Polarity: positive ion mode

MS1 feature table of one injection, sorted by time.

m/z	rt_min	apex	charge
419.226	9.02	6.5e1	-
169.981	9.05	3.1e1	-
130.009	9.06	7.9e1	-
409.165	9.06	4.8e1	-
184.984	9.06	3.2e1	-
425.140	9.10	3.5e1	-
419.232	9.14	6.0e1	-
111.985	9.16	4.7e1	-
169.982	9.17	3.2e1	-
154.992	9.18	4.8e1	-
128.953	9.22	8.5e1	-
486.096	9.23	3.0e1	-
267.128	9.24	4.8e1	-
154.987	9.24	4.5e1	-
466.219	9.24	3.0e1	-
432.236	9.25	6.0e1	-
139.990	9.25	3.3e1	-
389.186	9.26	3.4e1	-
102.016	9.27	3.1e1	-
242.285	9.28	6.8e1	-
159.970	9.34	3.5e1	-
186.958	9.37	8.9e1	1
184.980	9.43	3.3e1	-
154.991	9.45	4.5e1	-
100.509	9.49	3.3e1	-
186.959	9.51	9.7e1	-
139.990	9.52	3.8e1	-
242.284	9.53	5.2e1	1
169.980	9.55	3.4e1	-
149.955	9.56	5.1e1	-
111.987	9.58	4.3e1	-
159.968	9.62	3.3e1	-
154.992	9.64	4.7e1	-
139.989	9.67	3.8e1	-
182.979	9.78	3.6e1	-
111.984	9.83	4.2e1	-
242.286	9.83	4.9e1	-
184.987	9.83	3.1e1	-
154.992	9.85	3.6e1	-
242.290	9.87	3.9e1	-
186.960	9.89	9.1e1	-
154.988	9.89	4.7e1	-
169.980	9.89	3.5e1	-
182.990	9.92	3.0e1	-
191.180	10.00	5.5e1	-
102.509	10.00	3.7e1	-
346.296	10.00	9.6e1	1
111.985	10.00	3.2e1	-
171.995	10.01	3.0e1	-
139.989	10.02	3.5e1	-
297.245	10.03	3.2e1	-
135.118	10.05	5.9e1	-
337.237	10.05	3.8e1	-
346.298	10.09	9.6e1	-
149.958	10.09	4.0e1	-
381.267	10.11	3.8e1	-
376.309	10.12	5.1e1	-
102.015	10.12	4.3e1	-
191.179	10.12	3.9e1	-
128.953	10.13	6.7e1	-
143.040	10.13	3.0e1	-
390.325	10.16	8.6e1	-
184.983	10.16	3.1e1	-
141.960	10.18	6.2e1	-
381.265	10.18	4.2e1	-
135.117	10.19	4.2e1	-
141.964	10.21	6.7e1	-
191.184	10.21	4.3e1	1
191.181	10.23	4.7e1	-
154.992	10.23	4.5e1	-
354.290	10.24	4.3e1	-
354.285	10.27	5.5e1	-
139.988	10.32	4.4e1	-
337.237	10.33	3.1e1	-
149.953	10.35	4.0e1	-
141.960	10.36	5.7e1	-
149.956	10.36	4.5e1	-
381.264	10.36	3.5e1	-
346.293	10.39	7.7e1	-
111.986	10.40	3.2e1	-
354.283	10.41	5.7e1	-
115.965	10.44	3.6e1	-
102.017	10.45	4.0e1	-
154.990	10.47	5.1e1	-
151.950	10.48	3.0e1	-
139.991	10.51	3.5e1	-
102.508	10.54	3.4e1	-
376.303	10.54	3.2e1	-
390.319	10.55	7.3e1	-
141.963	10.57	7.2e1	-
184.987	10.57	4.0e1	-
111.982	10.63	3.5e1	-
354.281	10.66	5.4e1	-
141.961	10.66	6.5e1	-
154.992	10.66	3.7e1	-
130.009	10.68	7.3e1	-
368.303	10.71	3.2e1	-
149.953	10.74	3.9e1	-
111.986	10.77	3.0e1	-
149.955	10.79	4.1e1	-
184.987	10.82	3.8e1	-
354.286	10.83	5.3e1	-
184.982	10.84	3.8e1	-
154.987	10.85	3.8e1	-
130.967	10.88	5.4e1	-
154.991	10.90	4.7e1	-
182.974	10.92	4.4e1	-
184.983	10.95	3.9e1	-
139.987	11.04	4.4e1	-
184.985	11.10	3.3e1	-
186.963	11.11	7.7e1	-
186.959	11.13	6.7e1	-
182.974	11.13	3.8e1	-
111.521	11.14	3.6e1	-
154.993	11.18	3.3e1	-
141.962	11.19	6.4e1	-
151.952	11.19	3.0e1	-
186.964	11.28	7.3e1	-
141.960	11.30	6.7e1	-
184.984	11.31	4.5e1	-
154.992	11.31	3.2e1	-
186.960	11.34	7.1e1	-
102.509	11.40	3.9e1	-
154.991	11.42	4.5e1	-
130.010	11.44	6.8e1	-
139.987	11.46	3.7e1	-
335.283	11.46	3.4e1	-
184.988	11.50	4.2e1	-
154.988	11.57	5.1e1	-
182.972	11.62	4.5e1	-
113.966	11.63	7.3e1	-
184.986	11.65	4.2e1	-
151.954	11.66	3.0e1	-
616.476	11.71	3.5e1	-
141.961	11.73	6.6e1	-
149.955	11.74	6.1e1	-
528.415	11.79	8.9e1	-
153.952	11.80	3.4e1	-
186.964	11.81	6.5e1	-
111.521	11.82	4.5e1	-
154.987	11.83	4.8e1	-
423.338	11.83	3.0e1	-
572.433	11.84	5.9e1	-
141.960	11.87	5.1e1	-
542.431	11.87	3.1e1	-
498.402	11.88	4.3e1	1
115.966	11.89	3.4e1	-
572.442	11.90	6.8e1	-
396.333	11.91	5.2e1	-
529.425	11.91	3.0e1	-
423.331	11.92	3.5e1	-
186.958	11.93	4.6e1	-
130.968	11.95	4.1e1	-
128.952	11.96	3.6e1	-
410.346	11.98	4.5e1	-
441.363	11.98	3.1e1	-
454.373	11.99	6.0e1	-
186.967	12.01	6.4e1	-
396.334	12.02	5.4e1	-
141.958	12.03	4.9e1	-
154.987	12.04	4.4e1	-
454.375	12.05	6.9e1	-
366.324	12.05	5.3e1	-
498.404	12.07	5.3e1	-
586.453	12.07	3.9e1	-
143.962	12.07	3.5e1	-
141.962	12.08	5.2e1	-
485.382	12.08	3.9e1	-
529.425	12.08	3.9e1	-
380.325	12.08	3.9e1	-
572.437	12.09	8.6e1	-
151.952	12.09	3.1e1	-
153.958	12.09	3.0e1	-
277.181	12.11	3.5e1	-
186.962	12.13	5.8e1	-
410.349	12.14	7.4e1	-
660.494	12.14	3.2e1	1
616.468	12.15	5.5e1	1
529.419	12.15	4.4e1	-
401.290	12.15	3.9e1	-
130.967	12.15	3.2e1	-
335.280	12.17	5.9e1	-
573.451	12.17	3.6e1	-
149.953	12.19	4.8e1	-
441.366	12.19	3.8e1	-
542.426	12.19	4.8e1	-
572.439	12.21	7.5e1	1
366.322	12.22	5.8e1	-
223.991	12.22	3.4e1	-
184.988	12.23	6.7e1	-
424.355	12.24	3.5e1	-
454.372	12.25	6.8e1	-
424.361	12.25	3.8e1	-
140.998	12.25	3.2e1	-
468.384	12.25	3.0e1	-
423.332	12.26	4.7e1	-
542.430	12.26	4.3e1	-
396.336	12.27	7.8e1	-
335.281	12.28	7.0e1	-
141.960	12.28	4.5e1	-
